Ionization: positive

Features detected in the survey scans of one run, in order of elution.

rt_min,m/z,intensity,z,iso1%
16.65,535.491,5.4e4,1,12
16.69,935.569,3.8e4,1,50
16.71,144.982,1.8e5,-,-
16.73,115.087,2.3e5,1,3
16.73,100.076,1.8e5,-,-
16.73,130.159,1.1e5,-,-
16.73,146.980,9.8e4,-,-
16.73,149.023,2.9e4,-,-
16.75,534.488,1.7e5,-,-
16.77,115.087,9.9e4,-,-
16.79,101.071,2.7e5,-,-
16.79,226.180,5.0e4,1,8
16.83,115.087,1.0e5,-,-
16.85,303.305,2.7e4,1,22
16.85,406.329,2.6e4,1,20
16.87,321.315,5.7e4,1,19
16.87,787.440,4.0e4,1,50
16.87,707.377,3.7e4,1,38
16.87,747.408,3.6e4,1,35
16.88,115.087,1.8e5,-,-
16.88,144.982,1.3e5,-,-
16.90,771.466,7.3e4,1,40
16.90,691.403,6.2e4,1,34
16.90,731.434,5.7e4,1,40
16.90,766.511,3.8e4,1,41
16.92,335.258,1.3e5,1,17
16.92,595.472,5.6e4,1,37
16.98,100.076,1.1e5,-,-
16.98,806.577,3.0e4,1,43
17.02,146.980,7.7e4,-,-
17.04,932.630,2.8e5,1,52
17.04,115.087,1.5e5,-,-
17.04,101.071,1.1e5,-,-
17.04,591.498,7.2e4,1,33
17.10,115.087,2.3e5,-,-
17.10,100.076,1.6e5,-,-
17.10,123.100,8.6e4,-,-
17.10,158.154,3.4e4,-,-
17.12,963.600,2.8e5,1,56
17.12,144.982,2.4e5,-,-
17.12,958.645,2.3e5,1,57
17.12,101.071,2.2e5,-,-
17.12,953.559,1.7e5,1,53
17.12,979.574,1.4e5,1,51
17.12,130.159,1.1e5,-,-
17.12,778.538,9.4e4,1,42
17.12,617.514,6.1e4,1,44
17.12,312.326,4.3e4,1,17
17.12,934.637,4.2e4,1,24
17.12,720.538,3.3e4,1,35
17.12,680.546,3.1e4,1,34
17.20,115.087,1.6e5,-,-
17.22,100.076,1.5e5,1,4
17.22,130.159,1.5e5,1,8
17.24,101.071,3.7e4,-,-
17.24,211.169,3.1e4,1,9
17.24,183.078,2.7e4,-,-
17.24,142.098,2.5e4,-,-
17.26,144.982,2.3e5,-,-
17.26,419.316,2.0e5,1,29
17.26,425.378,1.6e5,1,32
17.26,130.159,1.3e5,1,9
17.26,146.980,1.2e5,-,-
17.26,144.175,6.0e4,1,5
17.26,158.154,5.0e4,-,-
17.26,443.388,4.5e4,1,24
17.26,460.415,3.9e4,1,24
17.26,265.216,3.5e4,1,12
17.28,100.076,1.9e5,-,-
17.28,441.334,2.9e4,1,22
17.32,100.076,1.0e5,-,-
17.34,789.491,3.5e4,1,40
17.34,776.232,3.4e4,1,67
17.41,144.982,1.6e5,-,-
17.45,144.982,2.1e5,-,-
17.45,146.980,9.9e4,-,-
17.45,144.175,5.4e4,-,-
17.47,794.578,2.5e5,1,47
17.47,615.498,2.0e5,1,43
17.47,100.076,1.6e5,1,3
17.47,693.418,3.7e4,-,-
17.47,733.450,3.7e4,-,-
17.59,100.076,1.5e5,-,-
17.59,731.434,5.5e4,1,37
17.59,747.408,5.1e4,1,37
17.59,773.481,4.8e4,-,-
17.59,789.455,4.7e4,1,38
17.59,707.377,4.4e4,1,34
17.59,709.392,4.1e4,1,37
17.59,691.403,4.0e4,1,39
17.59,749.424,3.7e4,1,44
17.63,100.076,2.0e5,-,-
17.63,130.159,1.4e5,-,-
17.63,158.154,5.2e4,-,-
17.65,101.071,2.4e5,1,2
17.67,100.076,1.5e5,-,-
17.70,144.982,2.4e5,-,-
17.70,939.601,2.0e5,1,48
17.70,100.076,1.9e5,-,-
17.70,955.574,1.1e5,1,51
